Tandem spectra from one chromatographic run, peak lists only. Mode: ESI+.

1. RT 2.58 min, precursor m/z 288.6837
63.075	0.13
70.065	0.29
110.073	0.41
116.069	0.31
122.072	0.14
138.071	0.13
178.134	1.00
181.108	0.13
223.156	0.65
224.159	0.17

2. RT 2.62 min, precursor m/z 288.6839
70.062	0.07
86.096	0.15
95.057	0.07
110.072	1.00
116.074	0.06
178.135	0.41
206.131	0.12
223.157	0.68
250.107	0.08
251.153	0.14

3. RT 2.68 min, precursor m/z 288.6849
70.066	0.32
93.046	0.18
110.072	1.00
111.074	0.16
116.071	0.20
178.138	0.88
179.136	0.13
223.158	0.55
224.158	0.17
251.154	0.20

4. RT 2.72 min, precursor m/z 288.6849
70.063	0.16
83.061	0.08
95.062	0.11
110.073	1.00
116.072	0.33
178.133	0.46
179.139	0.16
223.159	0.51
224.158	0.12
251.151	0.22

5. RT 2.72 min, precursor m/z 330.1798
72.083	0.47
120.082	0.43
141.101	0.53
152.096	0.42
169.097	0.36
199.111	0.35
217.133	1.00
245.125	0.24
298.153	0.84
299.150	0.21

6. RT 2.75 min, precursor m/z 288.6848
83.061	0.11
110.071	1.00
111.077	0.15
116.073	0.26
178.137	0.53
179.139	0.12
223.157	0.50
251.145	0.22
252.153	0.10
263.134	0.15

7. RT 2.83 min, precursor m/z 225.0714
130.043	0.06
152.047	0.12
154.049	0.09
179.063	1.00
180.063	0.10
181.067	0.17
197.071	0.10
198.078	0.06
207.060	0.35
208.050	0.06

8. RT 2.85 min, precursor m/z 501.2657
136.079	0.19
155.084	0.30
213.088	0.29
217.132	0.37
230.115	1.00
233.129	0.24
245.128	0.23
252.136	0.32
261.125	0.25
337.225	0.31

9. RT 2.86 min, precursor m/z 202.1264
106.044	0.08
118.063	0.10
120.052	0.09
144.044	0.08
158.062	0.40
159.067	1.00
160.076	0.42
172.063	0.11
184.079	0.08
202.124	0.57

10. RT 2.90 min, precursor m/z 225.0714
128.059	0.07
152.043	0.13
154.160	0.11
170.059	0.13
179.059	1.00
180.063	0.23
182.078	0.14
207.059	0.50
208.065	0.08
225.068	0.31

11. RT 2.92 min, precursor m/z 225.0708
153.050	0.05
171.064	0.08
179.061	1.00
180.062	0.15
181.080	0.13
197.073	0.18
199.074	0.05
207.059	0.53
208.061	0.18
225.068	0.08

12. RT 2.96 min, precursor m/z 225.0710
119.968	0.07
152.051	0.13
179.061	1.00
180.065	0.33
181.074	0.09
196.082	0.06
197.075	0.33
207.062	0.26
208.061	0.12
225.068	0.21

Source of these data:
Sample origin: Pseudomonas aeruginosa
MS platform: microTOF LC
Extract: ethyl acetate/methanol
Genotype: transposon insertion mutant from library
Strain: PA14
Data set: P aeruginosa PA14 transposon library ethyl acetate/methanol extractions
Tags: proteomics
